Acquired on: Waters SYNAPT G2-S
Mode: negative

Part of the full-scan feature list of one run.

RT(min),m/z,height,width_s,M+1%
6.07,507.090,7.0e2,5,-
6.07,497.270,4.8e2,10,-
6.07,557.288,4.6e2,6,-
6.09,418.691,4.0e3,5,43
6.09,974.363,3.8e3,6,54
6.09,744.323,3.5e3,6,31
6.09,698.318,3.3e3,5,31
6.09,269.045,3.0e3,7,14
6.09,1042.348,1.4e3,4,-
6.09,397.096,1.3e3,7,-
6.09,389.217,8.5e2,5,-
6.09,623.340,7.7e2,9,44
6.09,204.066,7.5e2,5,-
6.09,990.328,7.3e2,5,-
6.09,542.292,7.1e2,5,-
6.09,645.321,5.5e2,7,-
6.09,898.347,4.7e2,6,-
6.09,383.170,4.6e2,7,-
6.11,351.054,3.4e3,8,18
6.11,367.049,2.3e3,9,16
6.11,423.076,1.1e3,6,-
6.11,830.361,1.0e3,7,34
6.11,683.445,8.7e2,8,-
6.11,542.321,6.2e2,4,-
6.12,727.372,2.2e3,5,54
6.12,624.372,2.2e3,5,36
6.12,511.284,1.3e3,9,-
6.12,876.365,1.0e3,4,80
6.14,383.230,6.5e2,17,-
6.14,360.149,5.7e2,4,-
6.16,674.321,2.8e3,8,37
6.16,566.240,1.6e3,5,-
6.16,822.398,1.5e3,5,-
6.16,325.075,4.5e2,9,-
6.18,666.253,4.3e3,4,37
6.18,767.425,2.6e3,4,-
6.18,734.239,2.5e3,5,-
6.18,802.227,2.0e3,6,-
6.18,577.304,1.8e3,4,-
6.18,790.375,1.2e3,4,-
